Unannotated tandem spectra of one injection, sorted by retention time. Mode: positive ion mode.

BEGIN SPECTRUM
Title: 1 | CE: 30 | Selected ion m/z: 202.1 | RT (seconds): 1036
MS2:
55.7 = 789
60.4 = 919
61.5 = 857
62.9 = 751
65.4 = 865
66.2 = 764
68.1 = 947
68.1 = 898
76.6 = 829
77.2 = 844
94.7 = 875
125.5 = 851
147.8 = 894
159.7 = 884
165.0 = 960
175.0 = 999
178.8 = 927
END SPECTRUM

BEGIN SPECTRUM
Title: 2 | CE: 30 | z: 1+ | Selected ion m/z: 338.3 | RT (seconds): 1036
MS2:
50.4 = 348
52.7 = 352
61.0 = 325
63.4 = 470
63.5 = 348
64.8 = 338
66.0 = 365
66.1 = 366
74.7 = 344
79.1 = 383
85.2 = 474
93.3 = 356
109.9 = 360
120.9 = 413
131.3 = 375
132.7 = 386
199.8 = 491
222.7 = 759
222.7 = 999
301.5 = 414
END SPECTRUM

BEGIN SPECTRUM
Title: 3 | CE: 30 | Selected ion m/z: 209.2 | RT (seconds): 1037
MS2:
51.8 = 693
55.8 = 610
63.0 = 878
68.1 = 702
68.2 = 999
68.2 = 635
74.1 = 809
75.3 = 558
75.9 = 584
84.5 = 667
88.8 = 578
91.9 = 544
100.8 = 634
103.0 = 561
END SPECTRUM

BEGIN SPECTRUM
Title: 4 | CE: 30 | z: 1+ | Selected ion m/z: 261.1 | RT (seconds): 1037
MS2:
62.9 = 304
65.4 = 279
68.1 = 276
68.2 = 287
68.2 = 320
71.0 = 314
71.0 = 302
74.0 = 270
78.3 = 271
88.2 = 267
97.3 = 277
105.1 = 288
117.0 = 290
121.7 = 265
134.2 = 294
136.5 = 290
164.8 = 299
183.7 = 277
203.9 = 267
213.1 = 305
215.9 = 294
221.9 = 999
END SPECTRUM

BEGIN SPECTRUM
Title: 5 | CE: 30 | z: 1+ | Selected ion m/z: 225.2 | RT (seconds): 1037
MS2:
59.9 = 114
59.9 = 117
63.1 = 134
65.6 = 132
71.0 = 119
71.1 = 144
73.5 = 160
74.8 = 139
84.1 = 128
91.7 = 137
95.1 = 122
99.2 = 129
101.6 = 122
119.2 = 144
142.6 = 135
154.9 = 135
160.7 = 118
207.8 = 158
217.4 = 122
220.9 = 999
END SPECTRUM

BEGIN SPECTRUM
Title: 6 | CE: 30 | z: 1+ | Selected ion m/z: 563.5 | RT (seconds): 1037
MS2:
55.0 = 401
61.4 = 563
66.2 = 441
68.1 = 488
91.1 = 485
92.8 = 442
95.4 = 431
98.2 = 416
102.1 = 410
170.6 = 455
224.6 = 645
224.6 = 999
235.5 = 488
257.6 = 470
272.0 = 458
321.6 = 453
324.9 = 452
346.5 = 469
369.3 = 474
375.0 = 465
END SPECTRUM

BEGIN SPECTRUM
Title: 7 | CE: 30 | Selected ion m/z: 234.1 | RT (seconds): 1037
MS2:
51.0 = 572
52.2 = 500
58.2 = 538
62.8 = 537
62.8 = 834
62.8 = 555
62.8 = 513
68.1 = 704
82.3 = 538
102.0 = 556
158.6 = 578
168.1 = 539
224.8 = 999
224.8 = 799
END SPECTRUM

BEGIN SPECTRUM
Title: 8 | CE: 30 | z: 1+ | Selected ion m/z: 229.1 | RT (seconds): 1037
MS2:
56.9 = 461
61.0 = 418
63.3 = 512
66.9 = 468
68.6 = 445
68.7 = 429
68.9 = 385
74.6 = 415
74.7 = 422
109.6 = 427
115.1 = 473
116.2 = 438
122.9 = 417
149.8 = 436
152.2 = 411
152.5 = 435
152.6 = 438
158.5 = 494
177.6 = 420
206.8 = 461
224.8 = 999
END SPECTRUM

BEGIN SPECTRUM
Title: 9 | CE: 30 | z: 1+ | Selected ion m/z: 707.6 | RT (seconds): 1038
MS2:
59.6 = 548
62.9 = 524
65.0 = 486
65.5 = 521
65.5 = 573
68.7 = 485
73.0 = 483
88.1 = 533
92.6 = 554
117.4 = 522
143.0 = 510
161.1 = 480
186.4 = 490
214.3 = 510
224.3 = 999
224.3 = 659
225.5 = 476
278.3 = 494
305.1 = 527
353.8 = 570
588.4 = 523
640.7 = 563
END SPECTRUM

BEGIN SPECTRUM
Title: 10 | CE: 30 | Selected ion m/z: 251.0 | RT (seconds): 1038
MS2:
51.3 = 381
58.2 = 375
62.8 = 524
68.1 = 436
73.9 = 484
106.8 = 414
132.2 = 459
141.5 = 472
202.1 = 467
224.5 = 591
224.6 = 999
228.9 = 427
232.6 = 491
END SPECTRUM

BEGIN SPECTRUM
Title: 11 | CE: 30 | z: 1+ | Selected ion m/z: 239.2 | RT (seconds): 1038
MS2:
52.2 = 234
62.8 = 222
65.3 = 271
65.4 = 231
65.5 = 240
70.9 = 237
88.5 = 227
110.7 = 207
124.5 = 242
125.8 = 260
170.7 = 229
176.8 = 238
216.7 = 230
222.4 = 999
END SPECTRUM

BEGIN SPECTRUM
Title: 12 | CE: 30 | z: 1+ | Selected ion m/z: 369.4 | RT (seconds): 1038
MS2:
60.4 = 223
61.9 = 231
65.3 = 277
65.4 = 272
66.5 = 254
68.0 = 270
68.0 = 292
70.5 = 293
76.8 = 287
77.2 = 260
84.3 = 255
86.3 = 271
128.8 = 260
130.7 = 229
138.2 = 284
212.2 = 279
220.8 = 260
223.1 = 999
252.8 = 259
300.0 = 299
301.5 = 298
341.6 = 263
END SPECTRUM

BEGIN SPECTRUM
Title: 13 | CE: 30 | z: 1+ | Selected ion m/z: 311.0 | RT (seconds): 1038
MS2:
62.0 = 327
63.4 = 300
65.9 = 274
68.7 = 327
68.9 = 280
69.7 = 328
77.3 = 331
77.9 = 271
77.9 = 277
103.1 = 290
113.3 = 320
223.1 = 999
223.1 = 390
229.6 = 295
252.9 = 346
264.3 = 271
END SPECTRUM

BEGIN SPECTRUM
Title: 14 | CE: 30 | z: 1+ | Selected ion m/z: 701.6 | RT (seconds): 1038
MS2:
52.1 = 287
62.9 = 289
62.9 = 296
63.0 = 320
65.5 = 295
68.1 = 311
68.2 = 292
74.1 = 333
114.2 = 292
125.5 = 309
145.1 = 304
170.9 = 310
194.9 = 307
223.9 = 999
249.8 = 300
296.2 = 296
344.2 = 340
370.1 = 335
436.4 = 295
525.5 = 304
590.6 = 394
671.2 = 313
END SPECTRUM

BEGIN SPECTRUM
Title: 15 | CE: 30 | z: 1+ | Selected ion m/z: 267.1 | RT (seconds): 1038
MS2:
51.3 = 759
53.0 = 722
53.4 = 767
53.8 = 668
55.1 = 699
56.1 = 617
61.5 = 772
62.9 = 903
65.5 = 881
70.9 = 775
73.9 = 902
90.7 = 791
97.3 = 920
113.2 = 758
141.5 = 999
150.4 = 796
228.2 = 787
240.9 = 798
END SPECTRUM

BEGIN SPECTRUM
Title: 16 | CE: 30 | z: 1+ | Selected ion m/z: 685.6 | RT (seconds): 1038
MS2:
50.5 = 679
62.8 = 647
65.4 = 732
68.1 = 766
71.0 = 708
74.0 = 760
74.0 = 679
80.7 = 698
80.7 = 681
84.8 = 673
108.9 = 676
110.2 = 686
111.6 = 671
146.1 = 745
151.5 = 799
221.0 = 702
225.6 = 999
225.6 = 793
266.5 = 757
358.6 = 665
442.2 = 781
451.7 = 712
END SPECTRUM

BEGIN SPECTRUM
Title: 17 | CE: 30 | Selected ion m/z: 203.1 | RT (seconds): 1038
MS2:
63.0 = 823
64.9 = 833
65.5 = 999
68.1 = 972
70.8 = 789
71.7 = 860
74.1 = 806
128.0 = 909
136.2 = 901
159.5 = 774
174.7 = 869
END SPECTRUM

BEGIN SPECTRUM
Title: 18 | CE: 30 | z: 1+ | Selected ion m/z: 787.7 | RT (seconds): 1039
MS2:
60.4 = 459
60.6 = 477
63.6 = 425
65.5 = 426
68.2 = 480
68.6 = 418
73.8 = 461
74.1 = 417
78.8 = 403
80.8 = 408
80.9 = 458
86.1 = 435
92.9 = 456
115.3 = 420
163.4 = 477
222.9 = 702
222.9 = 999
236.5 = 430
239.7 = 407
248.0 = 405
301.5 = 527
503.8 = 430
END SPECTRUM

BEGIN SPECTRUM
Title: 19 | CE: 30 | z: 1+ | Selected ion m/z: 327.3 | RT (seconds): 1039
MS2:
59.2 = 385
60.6 = 385
65.5 = 322
65.5 = 413
68.2 = 456
77.4 = 408
84.5 = 386
84.7 = 378
90.6 = 469
96.4 = 442
105.0 = 429
113.5 = 347
148.8 = 417
199.8 = 401
227.2 = 447
272.2 = 372
301.5 = 777
301.5 = 999
314.4 = 443
END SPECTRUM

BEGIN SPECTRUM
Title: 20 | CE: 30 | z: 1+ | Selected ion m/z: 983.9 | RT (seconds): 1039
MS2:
75.7 = 358
79.9 = 335
98.2 = 335
102.4 = 319
111.1 = 370
133.1 = 361
137.2 = 316
162.0 = 320
224.2 = 999
293.3 = 419
315.4 = 425
403.6 = 479
540.9 = 345
645.7 = 375
679.7 = 339
745.3 = 345
END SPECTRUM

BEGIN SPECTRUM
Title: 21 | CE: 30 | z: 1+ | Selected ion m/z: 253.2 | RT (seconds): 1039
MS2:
51.3 = 488
60.5 = 474
62.7 = 509
63.3 = 479
65.3 = 532
65.4 = 532
70.6 = 504
75.9 = 575
77.3 = 532
77.7 = 557
77.7 = 545
84.4 = 539
99.7 = 557
116.3 = 526
218.1 = 518
225.3 = 999
END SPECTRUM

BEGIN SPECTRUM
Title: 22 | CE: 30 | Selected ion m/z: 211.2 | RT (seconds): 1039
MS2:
56.2 = 705
58.0 = 764
63.4 = 763
79.6 = 741
146.4 = 999
177.0 = 845
END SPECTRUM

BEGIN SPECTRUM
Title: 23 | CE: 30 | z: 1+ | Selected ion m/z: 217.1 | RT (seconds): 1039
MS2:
50.9 = 850
55.9 = 875
59.3 = 931
68.0 = 985
137.3 = 895
141.5 = 925
144.3 = 953
145.1 = 865
167.6 = 849
192.8 = 999
END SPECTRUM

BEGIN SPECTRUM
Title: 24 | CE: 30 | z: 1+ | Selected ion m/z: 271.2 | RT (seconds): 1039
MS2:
57.7 = 176
61.1 = 186
64.4 = 177
65.3 = 178
68.1 = 356
68.1 = 307
73.8 = 225
77.3 = 238
83.5 = 188
84.6 = 223
88.3 = 225
92.0 = 218
100.4 = 226
105.1 = 204
111.3 = 219
111.8 = 212
131.1 = 199
144.0 = 214
150.9 = 204
166.3 = 233
174.1 = 252
222.6 = 999
END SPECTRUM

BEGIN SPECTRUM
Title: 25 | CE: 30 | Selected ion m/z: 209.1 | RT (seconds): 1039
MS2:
50.4 = 822
53.1 = 682
55.8 = 634
56.0 = 734
68.7 = 911
74.6 = 748
87.8 = 641
101.5 = 710
103.1 = 999
119.0 = 795
122.4 = 768
128.0 = 671
144.4 = 725
151.4 = 790
194.6 = 839
194.6 = 791
207.2 = 844
END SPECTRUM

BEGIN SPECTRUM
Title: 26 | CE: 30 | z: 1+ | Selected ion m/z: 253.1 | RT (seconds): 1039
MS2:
50.2 = 297
54.4 = 289
54.6 = 349
56.5 = 314
60.2 = 290
62.9 = 306
63.8 = 313
65.4 = 302
68.1 = 350
84.4 = 410
89.3 = 301
101.7 = 354
115.3 = 317
168.0 = 350
184.3 = 336
206.3 = 328
208.2 = 345
219.3 = 353
224.8 = 999
END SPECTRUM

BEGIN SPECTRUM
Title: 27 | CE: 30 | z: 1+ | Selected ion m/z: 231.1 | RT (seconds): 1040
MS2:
59.7 = 701
62.9 = 650
62.9 = 703
62.9 = 706
64.6 = 695
64.7 = 604
65.9 = 824
67.1 = 713
68.2 = 726
71.1 = 999
88.1 = 589
89.8 = 641
92.8 = 683
102.1 = 603
104.2 = 647
177.9 = 709
180.4 = 668
224.2 = 664
END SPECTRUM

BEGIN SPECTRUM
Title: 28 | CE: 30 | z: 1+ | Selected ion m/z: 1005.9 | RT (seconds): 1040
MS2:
74.1 = 238
79.1 = 241
83.5 = 241
88.4 = 245
105.9 = 224
109.8 = 220
221.9 = 999
234.6 = 233
265.6 = 237
301.5 = 378
738.8 = 234
746.0 = 260
788.2 = 290
855.7 = 265
END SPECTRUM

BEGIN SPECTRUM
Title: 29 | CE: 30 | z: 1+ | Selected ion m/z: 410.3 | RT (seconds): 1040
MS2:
58.2 = 631
62.7 = 615
62.8 = 707
62.9 = 589
65.3 = 650
70.9 = 664
70.9 = 633
74.0 = 641
77.2 = 688
79.6 = 715
80.2 = 723
81.7 = 758
84.4 = 620
97.1 = 790
106.4 = 688
115.7 = 699
294.6 = 751
301.5 = 999
344.8 = 679
END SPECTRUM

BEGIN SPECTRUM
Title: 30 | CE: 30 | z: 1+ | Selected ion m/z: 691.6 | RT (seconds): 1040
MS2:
54.5 = 507
56.5 = 551
58.7 = 523
65.9 = 518
68.6 = 516
77.2 = 502
81.3 = 555
85.1 = 544
105.6 = 521
115.3 = 513
115.3 = 559
127.0 = 509
129.8 = 515
151.6 = 498
171.3 = 539
260.4 = 509
289.0 = 475
301.5 = 999
301.5 = 587
386.6 = 514
483.2 = 549
613.4 = 597
END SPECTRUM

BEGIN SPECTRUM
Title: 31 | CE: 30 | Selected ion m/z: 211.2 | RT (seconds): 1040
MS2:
54.5 = 767
61.1 = 783
61.9 = 816
64.1 = 700
65.0 = 943
65.3 = 732
71.8 = 785
88.1 = 771
88.4 = 930
89.2 = 839
92.8 = 901
127.1 = 999
140.7 = 831
END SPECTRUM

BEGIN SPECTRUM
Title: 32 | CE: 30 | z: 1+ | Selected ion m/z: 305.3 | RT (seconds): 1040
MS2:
54.6 = 299
62.9 = 289
65.4 = 348
67.4 = 304
70.9 = 359
75.2 = 347
79.1 = 306
81.9 = 312
83.0 = 322
126.0 = 293
144.7 = 326
150.7 = 366
180.6 = 320
242.0 = 359
250.4 = 382
301.5 = 999
END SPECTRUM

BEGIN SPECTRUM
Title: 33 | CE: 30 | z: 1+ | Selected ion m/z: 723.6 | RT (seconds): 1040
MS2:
57.1 = 445
65.6 = 528
68.1 = 528
68.2 = 519
68.3 = 574
74.1 = 486
74.5 = 459
80.4 = 482
80.9 = 469
101.0 = 481
102.1 = 499
113.9 = 463
117.3 = 441
121.4 = 507
123.9 = 464
140.5 = 450
151.8 = 502
205.8 = 467
295.2 = 501
301.5 = 999
443.6 = 509
END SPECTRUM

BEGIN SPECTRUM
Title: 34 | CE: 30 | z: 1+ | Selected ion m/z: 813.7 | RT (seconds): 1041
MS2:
63.0 = 155
65.5 = 202
65.5 = 131
68.4 = 164
70.9 = 128
74.0 = 130
80.9 = 132
115.3 = 200
149.6 = 131
171.1 = 137
209.9 = 132
220.8 = 999
258.1 = 142
283.0 = 142
301.5 = 182
301.5 = 234
315.9 = 161
473.6 = 148
531.2 = 160
534.6 = 143
578.0 = 168
784.2 = 146
END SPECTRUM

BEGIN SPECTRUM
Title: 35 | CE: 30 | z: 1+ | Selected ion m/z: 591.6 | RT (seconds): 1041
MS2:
50.9 = 463
58.1 = 497
65.4 = 657
65.4 = 504
65.5 = 422
68.1 = 493
110.8 = 478
113.4 = 489
115.8 = 539
124.8 = 500
128.0 = 506
181.9 = 490
197.6 = 565
225.2 = 999
225.7 = 511
276.9 = 478
299.2 = 669
346.8 = 507
557.0 = 582
559.7 = 704
END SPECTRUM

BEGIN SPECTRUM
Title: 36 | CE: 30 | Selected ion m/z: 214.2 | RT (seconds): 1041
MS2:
66.6 = 896
74.0 = 950
92.7 = 999
END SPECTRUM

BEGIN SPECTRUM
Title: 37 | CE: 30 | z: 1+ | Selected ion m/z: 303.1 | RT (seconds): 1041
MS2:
52.5 = 290
53.9 = 342
63.4 = 295
65.9 = 294
66.0 = 335
67.8 = 308
68.7 = 368
80.6 = 316
81.7 = 300
94.5 = 335
98.9 = 413
121.8 = 387
132.9 = 320
134.6 = 289
163.2 = 337
172.7 = 305
210.5 = 309
211.2 = 293
223.2 = 446
223.3 = 999
301.5 = 446
301.5 = 315
END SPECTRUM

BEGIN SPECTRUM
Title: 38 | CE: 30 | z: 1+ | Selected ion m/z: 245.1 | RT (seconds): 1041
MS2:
51.2 = 834
54.8 = 743
56.3 = 770
61.5 = 743
63.0 = 827
63.0 = 936
65.4 = 865
68.1 = 998
77.0 = 864
95.7 = 835
112.3 = 815
117.3 = 888
119.0 = 846
152.2 = 833
192.5 = 999
220.6 = 841
237.7 = 847
END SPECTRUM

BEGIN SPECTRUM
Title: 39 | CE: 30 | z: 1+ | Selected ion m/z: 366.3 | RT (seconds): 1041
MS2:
60.1 = 227
60.5 = 218
65.4 = 223
68.1 = 294
68.2 = 215
70.9 = 259
71.0 = 236
71.0 = 245
73.6 = 223
87.3 = 246
93.9 = 233
107.7 = 232
140.7 = 218
180.0 = 214
212.9 = 211
221.7 = 541
221.7 = 999
289.1 = 224
301.5 = 260
301.5 = 249
310.4 = 221
321.6 = 253
END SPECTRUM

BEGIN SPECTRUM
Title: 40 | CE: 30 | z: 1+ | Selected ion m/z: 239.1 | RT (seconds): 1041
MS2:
60.4 = 378
62.9 = 321
63.0 = 310
65.3 = 302
68.1 = 384
68.2 = 407
74.0 = 365
79.6 = 391
82.7 = 374
84.4 = 379
84.8 = 370
87.1 = 316
89.3 = 314
92.8 = 347
96.6 = 337
121.9 = 341
147.4 = 353
161.6 = 360
175.5 = 339
185.1 = 365
224.9 = 999
237.0 = 439
END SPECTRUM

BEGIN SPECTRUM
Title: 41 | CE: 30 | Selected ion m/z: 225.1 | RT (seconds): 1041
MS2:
51.1 = 340
62.9 = 482
63.0 = 444
65.5 = 390
74.0 = 398
77.3 = 396
108.3 = 426
130.8 = 450
131.2 = 444
132.5 = 434
171.4 = 408
174.0 = 370
182.1 = 382
194.6 = 384
223.0 = 736
223.0 = 999
END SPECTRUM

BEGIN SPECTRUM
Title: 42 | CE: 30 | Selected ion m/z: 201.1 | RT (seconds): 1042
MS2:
53.9 = 890
55.8 = 783
60.0 = 745
60.4 = 816
66.2 = 650
74.2 = 758
74.9 = 999
89.9 = 853
97.4 = 869
98.1 = 671
101.9 = 734
104.6 = 754
158.7 = 759
169.9 = 788
170.3 = 738
END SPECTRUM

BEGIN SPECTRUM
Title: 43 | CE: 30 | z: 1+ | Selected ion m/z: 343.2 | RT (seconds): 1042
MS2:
51.1 = 344
52.6 = 356
61.7 = 389
64.3 = 367
68.1 = 405
77.3 = 408
78.2 = 329
87.0 = 343
93.8 = 400
96.8 = 375
118.7 = 391
128.4 = 353
141.6 = 445
143.5 = 343
145.1 = 384
150.1 = 344
163.1 = 336
168.8 = 331
190.2 = 381
193.2 = 401
225.4 = 999
265.2 = 433
END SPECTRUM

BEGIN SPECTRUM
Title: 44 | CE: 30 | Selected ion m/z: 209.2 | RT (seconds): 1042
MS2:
54.3 = 746
56.6 = 653
58.2 = 735
59.7 = 733
62.7 = 748
65.4 = 999
115.7 = 782
123.6 = 844
123.8 = 722
126.1 = 724
172.6 = 783
END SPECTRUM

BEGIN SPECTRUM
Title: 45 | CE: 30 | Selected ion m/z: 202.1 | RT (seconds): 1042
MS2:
61.3 = 717
61.7 = 696
63.3 = 814
65.2 = 678
67.9 = 829
77.2 = 888
77.9 = 839
84.5 = 996
88.2 = 909
94.5 = 744
98.0 = 697
98.0 = 918
98.7 = 703
104.0 = 825
107.4 = 999
115.3 = 959
156.7 = 782
174.0 = 702
176.3 = 820
190.9 = 691
194.0 = 786
END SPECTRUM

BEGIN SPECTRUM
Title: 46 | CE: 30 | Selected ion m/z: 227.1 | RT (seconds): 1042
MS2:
51.7 = 630
52.8 = 669
58.6 = 659
58.7 = 627
62.1 = 690
66.1 = 593
68.7 = 622
73.6 = 584
74.3 = 610
74.9 = 598
76.4 = 567
76.7 = 588
77.9 = 699
85.1 = 631
92.2 = 881
108.4 = 686
121.6 = 619
168.8 = 607
198.7 = 619
203.0 = 604
224.9 = 910
224.9 = 999
END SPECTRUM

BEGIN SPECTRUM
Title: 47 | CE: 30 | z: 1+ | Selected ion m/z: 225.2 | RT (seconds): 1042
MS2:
51.9 = 207
60.2 = 221
60.4 = 201
65.5 = 253
65.5 = 219
74.1 = 234
84.4 = 236
88.7 = 265
113.3 = 210
113.4 = 231
115.7 = 207
122.2 = 225
185.0 = 252
222.6 = 999
END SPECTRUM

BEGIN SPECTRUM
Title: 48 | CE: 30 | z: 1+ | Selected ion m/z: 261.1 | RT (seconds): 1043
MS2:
62.9 = 170
63.0 = 137
65.5 = 198
65.5 = 153
66.5 = 153
69.1 = 159
70.9 = 173
71.0 = 165
74.0 = 167
80.7 = 153
81.7 = 153
87.4 = 155
101.9 = 159
112.8 = 152
128.4 = 165
139.5 = 184
156.8 = 149
162.9 = 157
187.3 = 166
221.1 = 999
241.8 = 155
249.7 = 178
END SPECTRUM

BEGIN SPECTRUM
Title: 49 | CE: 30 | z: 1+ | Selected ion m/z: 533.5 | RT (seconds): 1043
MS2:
52.3 = 234
58.6 = 239
61.2 = 221
65.1 = 254
66.0 = 244
68.8 = 250
68.8 = 212
74.7 = 220
74.8 = 245
93.7 = 236
111.0 = 223
111.4 = 239
122.0 = 252
126.5 = 224
139.9 = 259
174.6 = 273
183.4 = 234
221.0 = 730
221.1 = 999
301.5 = 357
301.5 = 304
414.2 = 272
END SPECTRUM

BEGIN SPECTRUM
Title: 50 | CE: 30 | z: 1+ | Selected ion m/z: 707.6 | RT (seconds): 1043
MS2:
65.5 = 485
68.2 = 497
69.9 = 559
70.9 = 474
71.9 = 541
78.0 = 470
80.9 = 470
84.5 = 467
84.6 = 543
120.5 = 481
133.9 = 504
135.3 = 500
151.1 = 494
222.0 = 474
224.6 = 917
224.6 = 999
226.5 = 486
226.8 = 545
260.7 = 499
267.0 = 534
388.0 = 524
542.9 = 525
END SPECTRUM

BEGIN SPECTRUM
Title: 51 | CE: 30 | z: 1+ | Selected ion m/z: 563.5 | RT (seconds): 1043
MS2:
54.1 = 324
55.1 = 364
58.0 = 323
58.3 = 343
58.6 = 368
59.6 = 310
60.4 = 466
68.1 = 460
72.9 = 411
84.8 = 460
96.6 = 440
106.1 = 394
113.1 = 365
141.8 = 389
150.6 = 370
174.6 = 381
199.5 = 351
224.8 = 999
297.8 = 443
301.5 = 474
505.7 = 399
END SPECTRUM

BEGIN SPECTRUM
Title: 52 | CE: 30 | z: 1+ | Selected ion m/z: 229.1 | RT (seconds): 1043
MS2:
59.2 = 584
62.8 = 493
65.2 = 534
65.3 = 500
65.3 = 464
73.9 = 542
79.1 = 534
85.7 = 471
129.1 = 579
131.0 = 523
154.3 = 496
214.6 = 548
225.6 = 999
225.9 = 506
END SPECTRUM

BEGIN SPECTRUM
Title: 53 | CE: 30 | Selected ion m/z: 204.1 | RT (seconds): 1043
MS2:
56.5 = 825
59.0 = 742
61.0 = 818
63.4 = 709
63.5 = 841
63.9 = 676
68.5 = 821
68.6 = 956
68.7 = 832
68.7 = 999
71.5 = 915
73.0 = 777
74.8 = 825
82.3 = 711
89.2 = 719
91.7 = 782
95.4 = 683
98.9 = 764
103.0 = 756
156.7 = 756
END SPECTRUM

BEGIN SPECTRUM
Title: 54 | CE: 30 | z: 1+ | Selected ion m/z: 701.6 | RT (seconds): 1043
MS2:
52.8 = 559
57.5 = 647
58.0 = 533
62.9 = 674
68.0 = 739
80.5 = 589
82.7 = 542
89.0 = 667
100.0 = 622
137.7 = 669
168.5 = 602
224.3 = 999
261.8 = 607
283.8 = 686
301.5 = 603
304.6 = 602
324.5 = 683
397.4 = 606
451.5 = 560
474.5 = 645
551.4 = 583
END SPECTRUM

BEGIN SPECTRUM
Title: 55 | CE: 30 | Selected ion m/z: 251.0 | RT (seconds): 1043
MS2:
54.1 = 235
62.4 = 233
65.5 = 277
65.5 = 299
67.2 = 252
68.1 = 234
78.9 = 273
84.5 = 241
85.9 = 232
96.3 = 307
108.6 = 227
109.4 = 249
113.1 = 247
125.0 = 263
127.7 = 239
133.6 = 242
149.3 = 260
157.1 = 258
196.9 = 261
204.8 = 255
223.1 = 999
244.2 = 288
END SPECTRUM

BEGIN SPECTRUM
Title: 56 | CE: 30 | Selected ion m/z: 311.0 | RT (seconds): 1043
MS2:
52.6 = 525
55.6 = 544
56.5 = 556
58.1 = 563
62.8 = 565
62.8 = 514
62.9 = 502
65.4 = 486
65.4 = 531
66.5 = 669
68.1 = 712
84.5 = 592
93.7 = 613
124.1 = 612
204.3 = 607
224.7 = 999
246.2 = 615
264.1 = 608
281.8 = 607
END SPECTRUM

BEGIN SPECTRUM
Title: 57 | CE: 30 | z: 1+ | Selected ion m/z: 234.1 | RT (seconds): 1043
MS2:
58.6 = 188
59.4 = 177
60.5 = 157
62.6 = 194
62.7 = 185
62.9 = 197
62.9 = 210
65.4 = 179
65.4 = 164
84.5 = 193
87.2 = 189
107.5 = 164
161.2 = 177
212.9 = 183
213.1 = 199
222.2 = 999
END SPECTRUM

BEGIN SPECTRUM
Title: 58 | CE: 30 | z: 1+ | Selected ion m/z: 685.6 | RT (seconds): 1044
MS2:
52.0 = 497
52.2 = 595
53.1 = 453
62.2 = 485
62.9 = 573
62.9 = 555
65.0 = 460
65.5 = 466
67.7 = 493
71.0 = 546
73.6 = 499
79.3 = 619
88.1 = 499
96.3 = 538
125.1 = 492
144.5 = 644
172.5 = 552
223.9 = 999
514.8 = 529
589.4 = 529
END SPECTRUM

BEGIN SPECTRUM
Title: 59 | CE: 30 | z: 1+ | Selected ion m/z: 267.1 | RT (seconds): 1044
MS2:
68.1 = 621
71.0 = 597
71.0 = 553
77.4 = 506
99.6 = 472
100.1 = 592
142.6 = 527
150.2 = 500
158.0 = 424
159.8 = 548
160.5 = 474
181.3 = 548
181.7 = 488
209.4 = 471
218.8 = 490
225.6 = 999
225.6 = 821
END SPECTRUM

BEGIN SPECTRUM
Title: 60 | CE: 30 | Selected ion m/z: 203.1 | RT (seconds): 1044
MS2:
52.8 = 570
62.9 = 717
68.0 = 809
68.1 = 880
70.9 = 816
70.9 = 784
77.2 = 999
83.7 = 716
85.5 = 637
87.5 = 641
105.3 = 625
148.5 = 609
155.8 = 628
END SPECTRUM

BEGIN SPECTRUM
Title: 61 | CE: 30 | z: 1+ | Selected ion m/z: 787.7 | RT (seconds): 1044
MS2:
60.9 = 178
65.4 = 172
68.2 = 202
74.0 = 200
90.6 = 174
92.8 = 177
134.4 = 180
137.8 = 181
194.6 = 217
221.1 = 999
301.5 = 388
421.7 = 197
425.5 = 218
468.8 = 180
694.9 = 199
END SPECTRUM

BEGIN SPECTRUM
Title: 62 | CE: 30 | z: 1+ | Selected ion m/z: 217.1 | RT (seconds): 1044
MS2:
50.8 = 563
61.9 = 685
62.9 = 692
68.2 = 999
71.0 = 782
78.9 = 650
80.8 = 626
80.9 = 764
90.6 = 680
91.0 = 670
96.2 = 788
97.3 = 873
111.6 = 709
113.4 = 891
152.0 = 815
153.7 = 756
182.2 = 739
END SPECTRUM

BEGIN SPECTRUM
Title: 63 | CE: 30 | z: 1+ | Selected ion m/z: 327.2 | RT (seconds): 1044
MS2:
63.1 = 175
65.4 = 216
68.2 = 273
68.5 = 235
76.3 = 198
77.0 = 238
88.6 = 207
102.3 = 221
115.5 = 196
161.1 = 187
171.0 = 208
205.5 = 245
301.5 = 999
END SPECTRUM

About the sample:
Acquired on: Thermo Q Exactive HF-X Orbitrap
Method: reversed phase C30, polarity switching
Run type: pooled QC
This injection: material: Blood (plasma); sec fraction: QC Pool; sample source: Plasma VLDL Fraction
Title: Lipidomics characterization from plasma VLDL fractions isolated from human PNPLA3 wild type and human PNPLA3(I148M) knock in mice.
